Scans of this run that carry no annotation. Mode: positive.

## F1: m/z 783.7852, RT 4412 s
[184.0780,49]
[185.0728,10]
[311.9868,3]
[357.4010,3]
[393.4844,3]
[394.4587,3]
[398.4287,3]
[403.2216,3]
[433.4180,5]
[443.2861,3]
[469.2422,3]
[496.1130,2]
[509.4798,3]
[591.6923,5]
[600.4960,17]
[601.4664,5]
[602.5875,4]
[603.7344,16]
[621.8789,7]
[681.8778,2]
[709.5227,3]
[723.6216,16]
[724.5940,100]
[739.8284,3]
[753.0890,4]
[753.8191,5]
[765.7168,22]
[766.9109,15]

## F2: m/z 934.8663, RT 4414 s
[423.5199,6]
[437.4115,6]
[493.3369,4]
[521.5416,8]
[535.6288,11]
[549.5608,29]
[551.6207,5]
[577.5411,31]
[579.6232,11]
[605.6043,41]
[607.6678,29]
[633.6362,69]
[635.6423,100]
[661.6958,91]
[662.5490,6]
[663.7887,73]
[677.7047,3]
[689.7684,17]
[691.6968,4]
[692.4258,4]
[731.6685,3]
[744.5159,4]
[852.7219,7]
[876.7621,3]
[899.9686,4]
[916.7760,14]
[917.9390,22]
[919.1499,13]

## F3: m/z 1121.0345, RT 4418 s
[376.3571,45]
[423.3679,15]
[540.7581,21]
[599.6655,27]
[679.8414,35]
[707.6559,46]
[711.9303,27]
[722.2079,26]
[735.5712,17]
[892.2094,48]
[892.9243,21]
[1042.8212,28]
[1061.1768,100]
[1064.1975,34]
[1077.1262,47]
[1079.3673,47]
[1090.3643,52]
[1102.6432,91]
[1103.4744,75]
[1104.2760,26]

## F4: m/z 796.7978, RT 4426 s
[325.2731,12]
[353.3551,19]
[354.4007,23]
[355.4355,20]
[381.4084,18]
[382.3544,18]
[383.3298,20]
[409.4723,13]
[410.4412,19]
[411.4031,22]
[423.4881,11]
[425.5000,18]
[437.3053,10]
[438.4668,20]
[452.5328,27]
[453.5406,23]
[466.4514,10]
[479.4182,18]
[480.5485,37]
[481.5873,36]
[508.0683,11]
[508.6832,18]
[509.5788,19]
[655.6293,100]
[753.7051,9]
[763.6261,12]
[778.7828,14]
[779.8204,26]

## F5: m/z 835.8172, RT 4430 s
[184.1150,14]
[359.2679,10]
[451.4385,2]
[492.3804,2]
[498.1204,2]
[499.3453,3]
[509.6103,2]
[524.4692,4]
[550.5646,2]
[564.6029,4]
[583.2242,3]
[591.3123,6]
[603.8838,3]
[629.8866,8]
[668.1158,4]
[678.3134,4]
[679.6650,2]
[751.9000,2]
[775.7815,9]
[776.7490,5]
[783.7190,6]
[801.2039,5]
[808.0032,4]
[808.6989,6]
[812.0707,4]
[817.6832,11]
[818.7247,16]
[835.8236,100]

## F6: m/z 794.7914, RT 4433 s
[297.3315,22]
[311.3666,20]
[325.2543,54]
[326.3181,44]
[340.3918,13]
[353.3820,50]
[354.2855,51]
[381.4058,35]
[382.3051,30]
[396.4688,12]
[409.4020,30]
[410.4446,32]
[423.4539,22]
[437.3443,14]
[438.4945,15]
[451.4164,29]
[452.5494,53]
[466.5519,13]
[479.5213,51]
[480.4946,88]
[494.5197,25]
[507.5670,48]
[508.5481,100]
[522.6573,27]
[535.5461,20]
[536.6460,38]
[654.4624,28]
[777.5977,15]

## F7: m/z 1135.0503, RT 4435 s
[311.1829,5]
[381.2324,7]
[451.5060,36]
[623.5903,17]
[762.4681,6]
[763.8640,10]
[800.9141,10]
[852.8066,27]
[880.7260,4]
[889.9456,12]
[1033.2804,11]
[1075.1023,4]
[1078.1904,9]
[1079.2285,19]
[1080.3586,15]
[1086.0845,13]
[1086.9197,6]
[1089.0555,6]
[1092.1919,9]
[1093.1460,23]
[1098.8939,11]
[1109.2670,16]
[1116.2906,12]
[1117.2476,100]
[1118.3655,4]
[1118.9764,11]

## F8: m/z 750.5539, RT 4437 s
[184.0147,8]
[361.2419,21]
[364.2556,53]
[365.1804,17]
[366.2466,18]
[385.2467,11]
[387.0099,46]
[390.2645,77]
[480.4234,13]
[501.5894,10]
[558.8082,8]
[578.7280,14]
[606.4276,9]
[609.6484,100]
[651.6029,17]
[652.7631,11]
[686.5731,19]
[690.5009,21]
[692.9181,11]
[705.7001,8]
[707.6361,34]
[710.8486,13]
[715.1202,13]
[719.8699,10]
[731.8833,66]
[732.7842,90]
[733.6552,25]
[741.3203,15]

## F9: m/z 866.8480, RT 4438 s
[312.3279,7]
[545.5784,9]
[584.6244,8]
[607.8290,8]
[683.4906,100]
[684.3695,8]
[692.7812,6]
[694.7524,14]
[697.5563,8]
[713.8002,8]
[736.6729,6]
[770.9211,7]
[775.6361,11]
[779.8040,8]
[782.6996,13]
[784.7961,6]
[789.6788,6]
[805.5308,7]
[807.2089,60]
[808.3549,26]
[810.7814,9]
[822.9712,11]
[824.8738,9]
[839.0956,6]
[848.7028,35]
[849.7566,18]
[850.8250,7]
[857.7917,8]

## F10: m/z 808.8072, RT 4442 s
[184.1091,5]
[314.3796,3]
[339.3639,7]
[340.3452,4]
[353.4215,8]
[354.3558,4]
[367.4067,41]
[368.3354,27]
[381.4609,7]
[382.4676,10]
[395.4480,43]
[396.4278,39]
[409.4692,4]
[410.4080,15]
[423.5131,77]
[424.4969,100]
[437.4799,5]
[438.4425,6]
[451.4741,50]
[452.4835,93]
[479.4461,36]
[480.5558,73]
[494.5304,10]
[507.7185,14]
[508.6193,16]
[629.7919,4]
[749.3964,4]
[792.0424,7]

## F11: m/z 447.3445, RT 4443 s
[99.0906,13]
[141.0717,55]
[149.0862,5]
[275.3071,1]
[279.3238,1]
[287.1031,2]
[289.1038,100]
[307.1465,27]
[370.3371,2]
[414.3682,1]
[429.3663,8]
[430.4091,3]

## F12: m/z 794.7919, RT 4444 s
[264.2820,59]
[495.5582,5]
[500.2906,6]
[567.7123,5]
[597.8574,9]
[614.7501,100]
[615.3599,4]
[616.7346,20]
[632.7881,40]
[633.9818,8]
[651.9000,10]
[653.7529,29]
[711.4213,6]
[718.2937,8]
[720.7831,10]
[736.7969,4]
[746.5554,4]
[751.4913,7]
[759.7991,10]
[776.8146,18]
[792.9869,11]

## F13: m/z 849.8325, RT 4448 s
[269.2783,11]
[369.3390,17]
[372.3493,18]
[375.4576,16]
[376.4323,23]
[439.4189,18]
[466.2877,13]
[485.1032,12]
[509.0874,12]
[541.4527,9]
[594.4534,10]
[619.5608,13]
[667.5536,11]
[675.8484,21]
[719.9401,15]
[751.8981,11]
[757.8512,8]
[761.6084,20]
[765.4265,9]
[768.9315,12]
[772.6418,15]
[793.0115,30]
[797.9823,17]
[801.7798,17]
[807.6002,17]
[814.2435,23]
[831.8285,100]
[833.0304,65]

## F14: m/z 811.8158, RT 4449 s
[184.0259,100]
[185.0459,17]
[359.6599,4]
[449.7735,3]
[507.4372,7]
[538.5844,6]
[552.7052,8]
[561.4417,9]
[598.4210,4]
[599.6005,4]
[613.4543,3]
[627.6547,8]
[631.7679,53]
[649.7433,29]
[678.7577,3]
[713.5460,6]
[737.4735,4]
[749.5864,4]
[751.5869,8]
[752.6503,60]
[753.7432,7]
[765.9171,8]
[767.0055,8]
[769.5691,7]
[775.8993,4]
[793.7948,26]
[794.7028,28]
[795.5518,4]

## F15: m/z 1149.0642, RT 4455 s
[367.4100,10]
[451.5195,28]
[708.5557,23]
[749.7410,18]
[820.7869,56]
[828.8035,59]
[896.6869,89]
[905.0867,45]
[932.1654,21]
[981.1495,43]
[989.8480,19]
[1007.9792,30]
[1031.3335,30]
[1075.0701,35]
[1089.2155,63]
[1092.3853,16]
[1100.5056,94]
[1102.6019,27]
[1119.3402,37]
[1121.3270,11]
[1129.7797,17]
[1131.2405,100]
[1132.5096,24]
[1133.3806,15]
[1139.9939,49]

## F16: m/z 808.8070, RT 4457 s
[184.0155,74]
[311.2296,5]
[352.4202,15]
[367.2830,7]
[382.7006,8]
[449.9620,4]
[453.5524,6]
[493.4758,5]
[501.6945,5]
[535.8618,11]
[549.7072,3]
[625.7043,14]
[626.5807,14]
[628.6469,100]
[637.5448,16]
[647.3391,6]
[649.7476,15]
[666.5986,6]
[676.4803,7]
[685.9353,8]
[688.6102,5]
[724.8490,3]
[745.8680,4]
[749.6052,74]
[750.4955,4]
[783.6350,6]
[784.8698,12]
[790.8567,12]

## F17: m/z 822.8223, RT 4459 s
[327.3026,4]
[339.3120,5]
[353.4229,24]
[354.3861,32]
[367.4024,15]
[381.4073,61]
[382.4076,54]
[395.4750,33]
[396.4659,16]
[409.3840,46]
[423.4745,35]
[424.4617,31]
[438.4883,45]
[452.5440,69]
[465.5586,30]
[466.4315,21]
[479.5620,60]
[480.5017,100]
[493.5896,14]
[494.6005,32]
[507.6714,29]
[521.6376,5]
[522.6379,8]
[536.5940,13]
[550.5620,5]
[772.1969,4]
[806.0342,24]
[806.9221,10]

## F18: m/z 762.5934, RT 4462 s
[183.9684,100]
[185.0756,9]
[186.0457,2]
[281.3162,2]
[378.3719,1]
[431.2162,1]
[496.4572,1]
[505.5481,1]
[506.3119,1]
[508.3033,1]
[524.5625,2]
[577.6809,7]
[621.7075,3]
[663.5248,4]
[726.7257,2]
[744.6879,11]
[745.8484,23]

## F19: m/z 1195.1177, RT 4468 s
[465.4307,11]
[563.1921,25]
[648.5099,9]
[703.7100,19]
[787.7993,9]
[832.6245,13]
[842.1372,60]
[851.9713,19]
[862.1279,21]
[868.6990,20]
[938.7208,10]
[943.1785,27]
[996.0831,13]
[1006.8522,14]
[1012.2281,40]
[1014.2139,29]
[1088.9714,26]
[1108.0635,28]
[1140.5582,27]
[1145.2832,13]
[1147.2357,33]
[1148.1707,31]
[1151.2352,18]
[1159.3401,12]
[1176.5588,13]
[1177.5383,54]
[1178.2087,100]
[1179.2131,35]

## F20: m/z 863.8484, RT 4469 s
[373.1387,16]
[419.2494,9]
[465.7857,18]
[525.2815,16]
[580.6923,16]
[587.2336,32]
[592.5995,11]
[602.4204,13]
[630.2328,31]
[656.4067,12]
[689.5122,16]
[711.4047,11]
[733.6304,30]
[748.4304,14]
[752.3195,12]
[766.0532,14]
[777.8556,21]
[800.0920,16]
[802.7157,12]
[804.1129,29]
[818.8363,10]
[820.6783,16]
[821.7300,14]
[828.5000,11]
[831.4731,27]
[843.8832,22]
[845.8081,100]
[846.7214,54]

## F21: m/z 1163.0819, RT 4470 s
[381.4241,32]
[397.2609,35]
[409.4281,22]
[535.5099,21]
[599.3552,15]
[677.6178,40]
[693.8234,63]
[696.6266,15]
[722.2913,64]
[749.9175,33]
[820.0815,97]
[878.8353,29]
[939.8689,16]
[1008.2490,27]
[1103.7584,100]
[1107.1672,97]
[1116.5250,63]
[1117.1375,62]
[1118.6049,45]
[1120.4093,97]
[1128.8116,62]
[1130.5593,58]
[1131.5256,22]
[1133.9142,13]
[1134.6826,47]
[1144.4259,71]
[1145.4006,55]
[1146.1448,28]

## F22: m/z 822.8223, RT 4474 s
[296.9108,26]
[325.2459,38]
[353.2869,41]
[367.6862,16]
[378.2887,14]
[381.4027,45]
[465.5223,22]
[479.7433,48]
[493.5886,28]
[507.7039,65]
[535.5880,59]
[563.7910,52]
[634.5392,28]
[642.8569,58]
[681.6930,42]
[682.5282,22]
[689.0587,19]
[696.9607,26]
[700.7379,25]
[702.3363,17]
[710.6233,18]
[718.7949,20]
[756.7965,16]
[764.3967,15]
[779.9558,29]
[789.1573,15]
[805.0292,53]
[805.8187,100]

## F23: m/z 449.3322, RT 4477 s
[123.0349,6]
[141.1127,27]
[142.1124,18]
[162.9273,4]
[165.1127,6]
[208.0166,5]
[290.2672,28]
[291.2430,20]
[295.2975,4]
[303.2670,4]
[307.2659,4]
[308.2052,6]
[309.2363,5]
[329.8397,5]
[345.2384,5]
[346.7181,7]
[361.9910,5]
[363.2936,4]
[365.0160,8]
[373.3824,11]
[375.3917,9]
[389.2232,16]
[391.8398,8]
[406.6965,5]
[407.3535,15]
[413.3387,13]
[431.3887,100]
[432.3529,29]

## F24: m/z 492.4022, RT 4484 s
[141.1678,1]
[288.8713,1]
[432.1129,2]
[434.1472,1]
[446.1901,2]
[447.3063,100]
[448.1206,1]
[474.3934,14]
[475.3955,5]
[484.1319,2]

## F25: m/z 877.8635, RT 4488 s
[227.0325,7]
[255.3103,5]
[305.1574,5]
[381.2197,5]
[409.4243,5]
[419.4860,8]
[425.4738,7]
[435.4164,11]
[541.2850,5]
[578.7675,18]
[585.6340,5]
[605.6876,17]
[614.8352,4]
[629.7991,10]
[695.8378,8]
[779.1047,17]
[817.0245,7]
[817.7457,5]
[818.5670,6]
[822.1368,8]
[831.6012,9]
[834.5695,5]
[853.3464,6]
[855.2275,6]
[859.9921,32]
[860.7421,12]
[868.9072,11]
[877.8557,100]

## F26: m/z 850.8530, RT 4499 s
[191.8262,7]
[353.3141,14]
[354.3538,13]
[367.3394,30]
[368.3645,7]
[381.4370,42]
[382.4089,28]
[383.1392,8]
[395.3540,24]
[396.4438,28]
[423.5211,27]
[452.5042,27]
[466.0119,26]
[480.5772,83]
[493.6039,22]
[507.5838,44]
[508.5757,100]
[521.6671,14]
[522.6316,13]
[535.5749,9]
[536.6680,18]
[559.6570,12]
[577.7929,8]
[578.6486,22]
[773.5679,8]
[815.6501,9]
[833.9365,12]
[834.9443,7]

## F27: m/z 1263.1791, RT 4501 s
[259.1952,8]
[271.0847,10]
[382.2772,7]
[447.4737,9]
[476.4407,10]
[557.1062,13]
[588.7722,7]
[728.7770,9]
[751.1173,10]
[767.8977,10]
[864.9412,7]
[892.0737,11]
[940.8492,9]
[957.7770,6]
[987.1840,10]
[1029.1793,8]
[1101.3411,6]
[1104.4979,7]
[1165.3490,9]
[1171.2019,17]
[1177.3477,7]
[1218.2671,14]
[1233.9973,13]
[1243.0114,7]
[1245.4823,8]
[1246.4764,37]
[1247.3397,100]
[1248.2427,10]

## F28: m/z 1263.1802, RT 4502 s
[357.3116,30]
[381.3076,28]
[541.5338,34]
[558.5714,42]
[610.6187,14]
[681.7443,22]
[747.8994,26]
[850.0555,45]
[891.9485,20]
[1026.0916,23]
[1124.1157,47]
[1131.0380,20]
[1173.1731,24]
[1175.5070,32]
[1209.5403,39]
[1214.3022,58]
[1218.0261,19]
[1226.2512,52]
[1244.5037,76]
[1245.3174,100]
[1246.3398,92]
[1260.2075,34]

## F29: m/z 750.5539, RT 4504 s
[361.2361,32]
[364.2460,44]
[365.3010,35]
[366.1624,21]
[366.8930,3]
[372.4452,4]
[385.3053,9]
[386.4413,10]
[387.3704,12]
[390.2319,77]
[566.4888,3]
[586.2920,3]
[607.6210,7]
[609.5127,100]
[613.6166,3]
[677.9446,5]
[690.7129,4]
[691.4347,3]
[692.4575,7]
[697.6486,4]
[707.5702,5]
[715.2469,8]
[715.8989,5]
[723.3511,4]
[727.0304,5]
[731.9272,13]
[732.6897,58]
[733.6256,9]

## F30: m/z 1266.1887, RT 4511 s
[410.2710,18]
[464.3416,15]
[484.4921,14]
[594.7607,15]
[703.6472,14]
[713.6716,12]
[775.6237,25]
[782.7747,9]
[843.7052,19]
[904.9711,13]
[906.1127,20]
[921.7181,13]
[961.3339,16]
[1013.7155,19]
[1056.0709,13]
[1078.6307,9]
[1134.0096,13]
[1163.1619,11]
[1200.8462,20]
[1205.3300,20]
[1206.3258,23]
[1213.5883,20]
[1218.4084,15]
[1226.9954,10]
[1236.1266,11]
[1247.2250,29]
[1248.3102,100]
[1249.3331,52]

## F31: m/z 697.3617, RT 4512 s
[163.0122,3]
[305.2768,20]
[309.2797,2]
[311.2951,13]
[323.2558,73]
[340.0714,26]
[441.1292,5]
[465.2591,3]
[468.5460,3]
[507.3503,5]
[547.3652,2]
[577.5995,6]
[599.5389,37]
[605.3572,3]
[621.6110,3]
[637.4304,4]
[641.3533,3]
[649.5791,2]
[655.6117,3]
[657.5778,4]
[658.2245,3]
[661.2498,5]
[662.6222,4]
[675.0314,3]
[678.6703,21]
[679.6626,42]
[680.4152,100]
[687.8354,6]

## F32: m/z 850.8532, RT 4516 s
[321.2728,16]
[339.0549,14]
[341.2235,16]
[371.3515,22]
[372.0363,17]
[381.3262,38]
[423.5074,50]
[436.4139,16]
[479.5208,25]
[507.4561,14]
[530.0027,22]
[551.4686,64]
[577.6835,100]
[583.5619,24]
[604.5276,14]
[605.6413,14]
[665.5709,17]
[692.9380,15]
[727.7904,30]
[780.6895,22]
[790.7443,17]
[791.5297,22]
[792.6395,64]
[794.0321,19]
[809.5392,14]
[822.5251,14]
[833.1947,30]
[833.8218,72]

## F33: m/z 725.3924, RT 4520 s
[333.3981,31]
[340.0285,20]
[351.3701,100]
[361.3458,25]
[362.4366,11]
[364.2263,85]
[365.2499,47]
[451.2365,6]
[539.3948,6]
[594.9604,6]
[605.4412,9]
[624.5247,9]
[625.5100,8]
[627.6161,46]
[628.2927,7]
[655.1401,8]
[664.9187,11]
[666.9980,9]
[679.8942,13]
[680.7885,10]
[681.5052,17]
[682.5730,8]
[689.5967,7]
[690.4719,10]
[691.3562,6]
[706.6674,23]
[707.6505,63]
[708.4233,73]

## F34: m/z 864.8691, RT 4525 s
[368.3936,8]
[395.2211,54]
[396.3372,29]
[423.4360,25]
[424.4804,11]
[451.5154,47]
[452.4039,20]
[465.7627,11]
[479.6877,41]
[480.5272,51]
[493.5689,9]
[507.7208,100]
[521.6130,10]
[522.5839,14]
[535.5664,28]
[536.6594,68]
[549.5977,8]
[563.5144,11]
[578.9370,8]
[591.4549,7]
[620.5151,10]
[626.5863,7]
[679.5183,13]
[777.8798,11]
[802.2151,23]
[807.3759,17]
[848.4092,15]
[856.3850,14]

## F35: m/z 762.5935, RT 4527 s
[183.9931,100]
[184.9374,10]
[185.9670,4]
[378.2720,4]
[385.3692,2]
[433.2569,1]
[478.5291,2]
[505.0878,2]
[506.2361,2]
[524.4026,2]
[577.6517,8]
[621.4777,4]
[663.5299,5]
[687.8427,1]
[688.6102,1]
[701.9821,1]
[702.6693,1]
[704.7709,2]
[719.6576,2]
[720.8562,2]
[726.6686,1]
[727.3770,1]
[728.4114,1]
[744.3102,5]
[745.1442,11]
[745.9025,22]

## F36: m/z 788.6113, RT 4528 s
[183.9910,100]
[185.1334,1]
[456.2485,1]
[483.2987,1]
[522.4701,1]
[524.4631,3]
[647.4276,6]
[665.7672,1]
[690.4456,1]
[728.4342,1]
[745.5571,5]
[758.3219,2]
[770.6641,6]
[771.6389,2]

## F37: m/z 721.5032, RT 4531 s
[184.0525,21]
[332.2176,8]
[339.1659,6]
[381.1190,13]
[385.2285,6]
[420.0727,7]
[515.5558,8]
[533.4504,6]
[535.6415,6]
[549.3785,10]
[575.4786,10]
[580.6582,48]
[606.6414,38]
[623.5995,20]
[629.8059,10]
[632.6750,11]
[647.8730,5]
[661.3690,51]
[665.5099,10]
[674.9458,6]
[676.4592,11]
[685.4453,11]
[686.5778,10]
[702.6721,29]
[703.7053,100]
[704.8329,88]
[705.8394,6]
[712.2347,15]

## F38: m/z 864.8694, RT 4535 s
[176.2059,17]
[367.3453,85]
[368.3695,22]
[395.3196,26]
[423.4627,33]
[451.3938,25]
[474.5435,14]
[490.4086,18]
[496.4416,14]
[507.5455,43]
[533.0236,21]
[535.5048,71]
[549.6731,23]
[563.6417,24]
[591.6104,21]
[635.5659,14]
[640.5953,15]
[677.0006,19]
[679.7023,36]
[704.8337,19]
[723.4630,15]
[803.4243,14]
[804.8425,19]
[825.9313,15]
[836.6193,17]
[846.3633,77]
[847.2228,53]
[847.9283,100]

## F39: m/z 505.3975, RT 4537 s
[123.0075,4]
[139.8164,4]
[201.2503,7]
[227.1100,4]
[237.1310,7]
[239.2300,5]
[311.1635,5]
[321.3833,10]
[364.3526,8]
[373.1644,4]
[386.2506,5]
[399.3470,7]
[417.1867,14]
[443.4325,5]
[445.3559,16]
[446.1174,4]
[447.3067,25]
[448.7522,11]
[459.3932,6]
[461.1605,4]
[469.4268,17]
[470.2604,4]
[475.5107,5]
[478.3368,20]
[487.3762,100]
[488.2280,36]
[489.2706,7]
[496.2049,5]

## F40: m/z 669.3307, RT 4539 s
[193.1156,8]
[277.2987,7]
[283.1824,17]
[284.2529,5]
[295.3024,70]
[311.2857,48]
[312.2634,8]
[336.9920,8]
[340.0251,32]
[358.3794,6]
[371.2876,5]
[383.3987,11]
[403.2191,8]
[481.2947,5]
[482.4553,7]
[523.2544,6]
[584.6070,5]
[589.9952,10]
[591.6169,7]
[605.4882,10]
[606.4694,7]
[609.5166,5]
[611.4322,9]
[612.6723,10]
[621.7143,5]
[650.7608,9]
[651.7267,69]
[652.3729,100]

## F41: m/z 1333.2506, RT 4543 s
[341.3180,8]
[374.4101,6]
[467.6586,7]
[490.9081,7]
[497.4491,11]
[505.4715,6]
[578.8428,6]
[613.5156,12]
[653.6890,6]
[688.8396,10]
[707.6329,6]
[750.6926,6]
[818.9259,6]
[874.7833,7]
[893.8860,9]
[908.0610,8]
[1022.3331,6]
[1049.8729,6]
[1066.0609,6]
[1091.2245,7]
[1234.2892,11]
[1276.8346,6]
[1284.6371,8]
[1286.5599,9]
[1289.5641,6]
[1296.5530,8]
[1315.4314,27]
[1316.4689,100]

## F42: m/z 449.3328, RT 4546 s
[109.0584,4]
[141.1549,8]
[142.1789,12]
[161.1643,4]
[193.2070,3]
[253.3005,3]
[289.3389,20]
[290.3206,23]
[291.0902,21]
[292.9986,6]
[309.2143,7]
[321.7634,3]
[329.3194,4]
[345.3712,3]
[347.2795,5]
[357.3772,4]
[361.0467,6]
[362.1486,5]
[375.3818,8]
[379.2612,8]
[387.3295,17]
[389.2569,22]
[391.3132,12]
[403.3907,17]
[417.3421,4]
[431.3255,100]
[432.3201,23]
[433.1987,5]

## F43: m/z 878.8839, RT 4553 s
[294.1843,16]
[367.4540,12]
[381.3091,100]
[396.4304,19]
[493.5163,50]
[521.6127,25]
[532.5262,14]
[535.5367,87]
[548.5441,17]
[549.7112,18]
[553.3945,15]
[577.6906,29]
[579.4937,98]
[588.7913,26]
[663.6937,20]
[679.4083,17]
[734.6630,27]
[737.5851,21]
[746.2876,12]
[750.7139,19]
[801.3285,12]
[808.8771,13]
[819.1149,21]
[819.7236,18]
[855.1893,20]
[860.4454,67]
[861.5005,64]
[870.1486,25]

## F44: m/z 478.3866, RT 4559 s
[111.1356,6]
[123.1031,7]
[151.1942,8]
[160.1834,11]
[171.1642,13]
[193.1969,14]
[272.0228,11]
[278.2263,10]
[288.1241,7]
[291.0277,7]
[295.2650,9]
[296.2969,7]
[301.2675,7]
[320.3589,13]
[369.3201,11]
[407.3535,11]
[418.1622,46]
[420.4973,14]
[422.8167,7]
[425.3412,7]
[433.5067,55]
[434.3391,11]
[436.4121,17]
[442.3506,22]
[446.3068,9]
[448.7077,10]
[460.4268,100]
[461.3315,83]

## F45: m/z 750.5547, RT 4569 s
[184.1105,6]
[312.1088,4]
[359.1334,3]
[361.3327,23]
[364.3163,47]
[365.2625,29]
[366.3332,13]
[385.4118,7]
[386.3385,13]
[387.3422,22]
[390.3169,100]
[391.1268,3]
[392.4681,4]
[608.4999,3]
[609.5498,84]
[652.5070,5]
[663.5609,4]
[664.9355,6]
[689.9460,4]
[691.6493,3]
[692.5024,5]
[707.5281,15]
[714.7898,8]
[716.9015,3]
[723.7606,2]
[731.6423,6]
[732.6227,33]
[733.7579,5]

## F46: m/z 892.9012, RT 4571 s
[367.4024,43]
[369.2007,17]
[393.2660,23]
[395.4394,27]
[423.4182,49]
[494.4514,19]
[507.7066,100]
[521.7944,33]
[526.7482,17]
[535.6376,99]
[536.8616,22]
[549.7782,27]
[563.7085,32]
[655.0312,24]
[679.5710,24]
[747.7372,27]
[795.6033,20]
[810.7509,32]
[816.3192,23]
[831.7157,18]
[832.7036,33]
[833.6168,35]
[834.6571,24]
[853.9570,20]
[856.8138,39]
[868.7716,36]
[874.8230,52]
[876.4325,41]

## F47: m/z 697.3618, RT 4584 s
[305.3321,15]
[311.2882,45]
[312.2431,6]
[323.2816,95]
[329.2117,6]
[337.1906,4]
[339.9559,18]
[360.3413,4]
[425.7799,4]
[477.2583,5]
[547.1136,5]
[573.9658,4]
[577.4527,5]
[584.3920,5]
[592.3242,5]
[597.2617,4]
[599.6140,74]
[609.3981,6]
[612.3957,6]
[639.0132,9]
[641.6301,8]
[655.7686,4]
[661.3415,9]
[662.4609,7]
[667.8491,5]
[678.9340,19]
[679.7062,32]
[680.4149,100]

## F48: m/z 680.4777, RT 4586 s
[209.1101,5]
[221.2250,4]
[301.1106,5]
[539.3854,7]
[541.9200,6]
[548.5952,5]
[551.4792,5]
[567.4042,6]
[568.5132,6]
[581.6314,5]
[603.5940,5]
[606.4331,4]
[617.7956,9]
[619.6124,5]
[620.5656,4]
[621.7157,7]
[622.6469,4]
[623.7161,10]
[624.4351,68]
[627.4843,5]
[634.4697,4]
[644.5195,8]
[645.6277,10]
[661.5629,5]
[662.5452,100]
[663.4160,55]
[664.4036,8]
[672.0974,6]

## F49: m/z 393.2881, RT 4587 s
[113.0170,6]
[148.9856,7]
[150.0591,8]
[151.1822,13]
[195.0466,5]
[207.1148,6]
[217.1282,6]
[239.1729,10]
[251.1581,7]
[252.1994,9]
[257.2673,7]
[263.1130,15]
[279.2161,7]
[280.2961,27]
[281.2408,26]
[287.1317,7]
[293.1654,9]
[295.3351,10]
[301.2006,9]
[305.3736,18]
[333.2520,24]
[335.3912,10]
[351.1814,10]
[357.3142,6]
[359.7136,6]
[374.7257,13]
[375.3773,100]
[384.3188,9]

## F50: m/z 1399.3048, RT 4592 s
[425.4627,5]
[426.3986,4]
[478.7384,5]
[491.5625,4]
[546.5637,7]
[614.7769,6]
[669.2022,5]
[694.6915,5]
[750.2681,5]
[793.9921,4]
[832.7256,5]
[850.5498,5]
[919.0103,5]
[931.0723,7]
[955.1840,7]
[972.8831,5]
[1133.1688,5]
[1164.9858,8]
[1215.1511,4]
[1227.2183,15]
[1233.3691,8]
[1294.5092,5]
[1312.6698,6]
[1317.6542,5]
[1322.3168,5]
[1382.2278,8]
[1383.3518,100]
[1384.5551,8]

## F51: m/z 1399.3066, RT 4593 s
[379.4128,27]
[413.2837,31]
[685.4055,31]
[831.9709,41]
[1146.0701,52]
[1170.1294,45]
[1173.4122,65]
[1272.0377,29]
[1336.9763,58]
[1339.8107,48]
[1380.4369,100]
[1382.5272,70]

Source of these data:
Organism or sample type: Mus musculus
Acquired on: LTQ Orbitrap Velos
Preparation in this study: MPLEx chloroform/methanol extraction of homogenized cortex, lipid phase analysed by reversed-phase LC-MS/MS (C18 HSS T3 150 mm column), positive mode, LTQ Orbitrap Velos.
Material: brain cortex
Time: 2 days
Strain: C57BL/6J
Method: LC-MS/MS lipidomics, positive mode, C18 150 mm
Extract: MPLEx chloroform/methanol, lipid phase
Treatment: West Nile virus E218A mutant
Title: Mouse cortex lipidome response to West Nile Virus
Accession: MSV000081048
